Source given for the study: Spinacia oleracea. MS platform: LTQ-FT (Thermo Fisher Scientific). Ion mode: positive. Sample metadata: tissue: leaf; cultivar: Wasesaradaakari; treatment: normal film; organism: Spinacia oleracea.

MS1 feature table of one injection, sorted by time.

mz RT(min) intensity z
327.688 6.85 9.5e3 -
1407.430 6.88 3.0e4 -
460.691 6.88 2.9e4 -
502.571 6.88 2.4e4 -
425.261 6.88 2.3e4 -
229.093 6.88 2.3e4 -
789.733 6.88 2.2e4 -
269.789 6.88 1.2e4 -
325.201 6.88 9.2e3 -
235.181 6.91 3.1e4 -
1028.360 6.91 2.6e4 -
614.238 6.91 2.2e4 -
620.240 6.91 2.1e4 -
552.818 6.91 1.6e4 -
460.683 6.91 1.4e4 -
377.041 6.91 1.2e4 -
1198.418 6.94 1.2e4 -
268.085 6.94 8.9e3 -
289.092 6.97 1.4e4 -
361.134 6.97 1.3e4 -
325.107 6.97 9.9e3 -
811.273 7.00 2.5e4 1
162.556 7.00 2.0e4 2
204.086 7.00 1.2e4 -
384.150 7.00 1.1e4 -
289.092 7.03 1.8e4 -
1198.918 7.03 1.4e4 -
204.087 7.03 1.2e4 -
363.069 7.03 1.1e4 -
525.122 7.03 1.0e4 -
1029.361 7.03 8.5e3 -
523.188 7.06 3.0e4 1
684.257 7.06 1.3e4 1
610.202 7.06 9.8e3 -
705.186 7.09 2.6e4 1
1044.384 7.09 1.9e4 1
685.221 7.13 1.8e4 1
829.284 7.13 1.4e4 -
249.206 7.13 1.2e4 -
425.276 7.13 1.0e4 -
1009.348 7.16 2.9e4 1
1351.467 7.16 2.5e4 -
1227.369 7.16 2.2e4 1
1026.373 7.16 1.5e4 -
1206.439 7.16 1.5e4 -
1105.647 7.16 1.2e4 -
342.620 7.16 1.0e4 -
263.017 7.19 2.9e4 -
666.177 7.19 2.0e4 -
495.114 7.19 1.1e4 -
828.230 7.19 1.1e4 -
678.185 7.22 2.3e4 -
1139.655 7.22 1.7e4 1
493.118 7.22 1.3e4 -
810.219 7.25 2.4e4 -
306.049 7.25 2.0e4 -
691.017 7.25 1.5e4 -
193.070 7.25 8.9e3 -
691.030 7.28 2.5e4 -
502.572 7.28 1.4e4 -
394.879 7.28 1.4e4 -
460.692 7.28 1.2e4 -
425.252 7.28 1.1e4 -
614.279 7.30 3.1e4 -
339.093 7.30 2.9e4 -
218.066 7.30 2.3e4 -
460.713 7.30 2.1e4 -
425.274 7.30 1.9e4 -
368.571 7.30 1.4e4 -
324.059 7.30 1.4e4 -
1097.704 7.30 1.1e4 -
177.039 7.33 2.3e4 -
502.595 7.33 1.8e4 -
1382.088 7.33 1.7e4 -
428.037 7.33 1.3e4 -
394.906 7.33 1.2e4 -
785.314 7.33 9.2e3 -
342.140 7.36 3.0e4 -
622.256 7.36 2.8e4 -
552.853 7.36 2.6e4 -
691.077 7.36 2.6e4 -
789.779 7.36 2.6e4 -
614.292 7.36 2.2e4 -
552.847 7.36 2.1e4 -
394.900 7.36 2.0e4 -
789.798 7.36 2.0e4 -
921.403 7.36 1.9e4 -
552.871 7.36 1.8e4 -
552.863 7.36 1.7e4 -
502.606 7.36 1.4e4 -
425.281 7.36 1.3e4 -
460.723 7.36 1.1e4 -
368.579 7.36 9.5e3 -
368.574 7.36 9.0e3 -
309.998 7.36 8.6e3 -
1218.776 7.39 1.4e4 1
159.113 7.39 1.0e4 -
425.268 7.42 1.4e4 -
159.113 7.42 1.3e4 -
382.083 7.42 1.1e4 -
802.319 7.42 1.0e4 -
460.707 7.45 1.5e4 -
394.897 7.48 1.6e4 -
702.267 7.54 2.3e4 1
614.259 7.54 1.6e4 -
552.835 7.54 1.3e4 -
382.083 7.54 1.3e4 -
502.579 7.54 1.1e4 -
394.886 7.54 1.0e4 -
1105.661 7.54 9.7e3 -
921.392 7.54 9.6e3 -
425.262 7.54 9.1e3 -
383.078 7.54 8.6e3 -
691.050 7.57 1.7e4 -
350.117 7.63 1.6e4 1
236.184 7.63 9.2e3 -
691.067 7.66 8.8e3 -
263.016 7.69 1.0e4 -
1140.659 7.72 1.5e4 1
249.206 7.72 1.1e4 -
263.017 7.78 1.0e4 -
1139.655 7.84 1.9e4 -
350.117 7.84 1.8e4 -
691.029 7.84 1.5e4 -
691.067 7.92 1.3e4 -
789.785 7.92 1.1e4 -
614.264 7.95 1.3e4 -
249.206 7.95 9.7e3 -
552.839 7.95 9.6e3 -
789.752 8.08 1.0e4 -
350.117 8.17 1.6e4 -
691.052 8.17 1.5e4 -
614.270 8.17 1.3e4 -
552.847 8.17 1.2e4 -
691.069 8.20 9.7e3 -
236.184 8.33 1.1e4 -
614.295 8.33 1.1e4 -
691.079 8.33 1.1e4 -
552.865 8.33 8.6e3 -
540.613 8.43 2.0e4 3
789.756 8.43 9.7e3 -
691.039 8.46 1.3e4 -
552.835 8.46 1.2e4 -
394.886 8.46 9.3e3 -
460.699 8.46 8.8e3 -
614.286 8.52 1.2e4 -
691.060 8.56 1.3e4 -
614.269 8.56 1.2e4 -
789.766 8.72 1.0e4 -
308.001 8.78 9.0e3 -
614.279 8.85 1.6e4 -
552.856 8.85 1.3e4 -
650.208 8.85 1.2e4 -
154.046 8.85 1.1e4 -
691.065 8.88 1.5e4 -
789.784 8.88 1.3e4 -
394.901 8.88 1.0e4 -
502.596 8.88 1.0e4 -
460.715 8.88 9.0e3 -
425.277 8.88 8.8e3 -
278.572 8.94 9.9e3 -
278.573 9.07 1.2e4 2
614.301 9.10 9.0e3 -
540.947 9.14 1.7e4 -
236.184 9.17 1.1e4 -
785.314 9.39 1.4e4 1
691.072 9.42 1.3e4 -
614.288 9.42 1.3e4 -
552.864 9.42 1.2e4 -
789.794 9.42 1.0e4 -
308.001 9.45 8.6e3 -
307.585 9.51 8.9e3 -
350.117 9.54 1.9e4 1
691.063 9.54 1.2e4 -
614.280 9.54 1.1e4 -
552.854 9.54 9.3e3 -
540.947 9.73 1.5e4 -
811.919 9.82 2.1e4 -
691.023 9.82 9.6e3 -
614.245 9.82 8.9e3 -
551.352 9.88 9.4e3 2
614.282 9.94 1.2e4 -
614.259 10.01 1.4e4 -
552.835 10.01 1.2e4 -
394.885 10.01 9.0e3 -
236.184 10.04 1.0e4 -
1118.725 10.10 1.4e4 -
691.039 10.10 1.4e4 -
1119.728 10.19 9.3e3 -
350.117 10.28 1.7e4 1
691.056 10.28 1.1e4 -
394.886 10.31 1.1e4 -
691.048 10.34 2.5e4 -
789.774 10.34 1.9e4 -
307.585 10.34 1.8e4 2
502.584 10.34 1.7e4 -
394.890 10.34 1.6e4 -
460.703 10.34 1.6e4 -
425.265 10.34 1.5e4 -
150.058 10.34 1.4e4 -
368.566 10.34 1.2e4 -
614.266 10.36 2.6e4 -
691.037 10.36 2.2e4 -
552.842 10.36 2.0e4 -
154.045 10.36 1.9e4 -
789.754 10.36 1.6e4 -
1105.640 10.36 1.4e4 -
368.561 10.36 9.0e3 -
614.244 10.36 8.8e3 -
614.256 10.39 2.3e4 -
552.832 10.39 1.9e4 -
394.881 10.39 1.6e4 -
425.259 10.39 1.5e4 -
502.575 10.39 1.5e4 -
460.696 10.39 1.3e4 -
308.083 10.42 2.2e4 2
364.066 10.44 1.3e4 -
308.082 10.47 2.3e4 2
409.097 10.47 2.1e4 2
333.064 10.47 1.6e4 -
502.589 10.47 1.0e4 -
394.893 10.47 9.4e3 -
921.410 10.47 9.3e3 -
153.542 10.47 8.7e3 -
428.576 10.50 1.5e4 -
394.901 10.53 1.0e4 -
499.613 10.56 2.7e4 -
210.061 10.59 2.8e4 -
390.104 10.59 1.8e4 1
614.283 10.59 1.8e4 -
789.788 10.59 1.4e4 -
552.857 10.59 1.4e4 -
394.897 10.59 1.2e4 -
502.597 10.59 1.2e4 -
425.274 10.59 1.1e4 -
460.715 10.59 9.9e3 -
1382.086 10.59 9.2e3 -
210.060 10.62 1.9e4 -
786.143 10.62 1.6e4 -
691.074 10.62 1.3e4 -
614.290 10.62 1.1e4 -
614.298 10.62 8.9e3 -
692.139 10.65 8.6e3 -
769.117 10.68 3.1e4 1
234.061 10.68 2.7e4 1
577.089 10.68 1.7e4 -
979.180 10.68 1.1e4 2
193.034 10.71 1.9e4 -
883.165 10.71 1.7e4 2
193.035 10.74 2.0e4 -
552.847 10.74 1.4e4 -
631.009 10.74 1.2e4 -
460.709 10.74 8.9e3 -
787.152 10.77 2.7e4 2
789.775 10.77 1.3e4 -
691.046 10.77 1.2e4 -
1382.068 10.77 9.7e3 -
921.397 10.77 8.8e3 -
403.599 10.80 2.3e4 2
234.061 10.80 1.9e4 -
542.145 10.84 1.8e4 -
438.981 10.87 1.6e4 -
210.061 10.90 3.1e4 -
614.243 10.90 1.6e4 -
691.020 10.90 1.5e4 -
552.818 10.90 1.2e4 -
394.874 10.90 8.8e3 -
801.309 10.92 1.1e4 -
921.353 10.92 9.5e3 -
691.033 10.95 1.5e4 -
552.827 10.95 1.2e4 -
394.883 10.95 1.0e4 -
425.258 10.95 9.3e3 -
409.020 10.98 1.0e4 -
906.430 11.01 1.6e4 2
614.259 11.01 1.5e4 -
230.989 11.01 1.5e4 -
691.039 11.01 1.4e4 -
437.973 11.01 1.3e4 -
789.756 11.01 1.1e4 -
552.838 11.04 1.1e4 -
394.886 11.04 8.5e3 -
308.001 11.06 9.0e3 -
906.431 11.09 1.8e4 -
691.059 11.19 1.1e4 -
552.826 11.35 9.6e3 -
236.184 11.54 1.0e4 -
614.259 11.60 8.7e3 -
551.353 11.66 9.3e3 -
614.274 11.73 1.3e4 -
552.849 11.73 1.1e4 -
308.091 11.73 1.1e4 -
350.117 11.76 1.8e4 1
556.139 11.79 1.5e4 -
325.043 11.82 1.7e4 -
691.056 11.95 1.3e4 -
612.075 12.00 1.8e4 1
614.283 12.03 3.2e4 -
552.857 12.03 2.9e4 -
1105.688 12.03 2.2e4 -
614.294 12.03 2.1e4 -
502.599 12.03 2.0e4 -
540.613 12.03 2.0e4 -
394.900 12.03 1.8e4 -
691.078 12.03 1.8e4 -
425.277 12.03 1.8e4 -
425.283 12.03 1.4e4 -
394.905 12.03 1.4e4 -
502.606 12.03 1.3e4 -
812.420 12.03 1.1e4 -
368.579 12.03 1.0e4 -
789.808 12.05 3.2e4 -
921.437 12.05 2.9e4 -
502.613 12.05 2.3e4 -
425.290 12.05 2.2e4 -
394.912 12.05 2.2e4 -
460.730 12.05 2.0e4 -
1382.140 12.05 2.0e4 -
306.580 12.05 1.9e4 -
153.543 12.05 1.8e4 -
350.117 12.05 1.7e4 -
368.585 12.05 1.6e4 -
394.917 12.05 1.3e4 -
249.206 12.05 9.6e3 -
394.092 12.08 1.9e4 -
789.823 12.08 1.7e4 -
425.295 12.08 1.5e4 -
502.619 12.08 1.4e4 -
460.738 12.08 1.2e4 -
385.129 12.08 9.7e3 -
540.947 12.13 1.5e4 -
491.236 12.13 1.0e4 -
364.065 12.18 1.6e4 -
552.841 12.18 1.1e4 -
340.114 12.18 9.6e3 -
1119.728 12.21 1.0e4 -
535.189 12.34 1.0e4 1
286.103 12.43 1.8e4 -
489.147 12.43 8.5e3 -
691.052 12.46 2.6e4 -
346.055 12.46 2.5e4 -
789.767 12.46 2.1e4 -
552.847 12.46 2.0e4 -
394.895 12.46 1.6e4 -
614.258 12.46 1.5e4 -
425.271 12.46 1.4e4 -
552.834 12.46 1.3e4 -
368.568 12.46 1.1e4 -
394.881 12.46 1.0e4 -
614.247 12.46 1.0e4 -
691.020 12.46 1.0e4 -
491.236 12.46 1.0e4 -
345.533 12.46 9.8e3 -
394.890 12.46 9.3e3 -
552.826 12.46 9.1e3 -
789.747 12.46 9.1e3 -
394.886 12.46 9.1e3 -
502.581 12.46 8.9e3 -
614.274 12.50 2.5e4 -
636.086 12.50 1.3e4 -
321.166 12.53 3.2e4 -
1232.792 12.53 1.7e4 1
614.282 12.56 3.0e4 -
173.128 12.56 2.8e4 -
789.780 12.56 2.8e4 -
552.855 12.56 2.7e4 -
173.129 12.56 2.5e4 -
132.102 12.56 2.1e4 -
502.593 12.56 2.0e4 -
425.276 12.56 1.9e4 -
921.404 12.56 1.9e4 -
460.711 12.56 1.8e4 -
410.202 12.56 1.7e4 -
394.899 12.56 1.7e4 -
380.301 12.56 1.6e4 -
368.572 12.56 1.3e4 -
691.103 12.59 1.3e4 -
348.070 12.62 2.6e4 -
350.117 12.62 1.9e4 -
460.717 12.62 1.5e4 -
368.576 12.62 9.9e3 -
529.226 12.64 2.1e4 -
394.902 12.64 1.2e4 -
425.282 12.64 1.1e4 -
308.001 12.64 9.0e3 -
434.214 12.67 2.9e4 1
540.613 12.67 2.7e4 3
376.162 12.67 1.9e4 -
552.866 12.67 1.3e4 -
502.607 12.67 9.4e3 -
425.285 12.67 9.2e3 -
394.907 12.67 9.2e3 -
182.081 12.70 2.1e4 -
350.117 12.70 2.1e4 -
223.107 12.75 2.0e4 -
1118.724 12.75 1.5e4 1
405.175 12.75 1.3e4 -
573.146 12.75 1.1e4 -
404.924 12.75 9.4e3 -
223.108 12.78 2.4e4 -
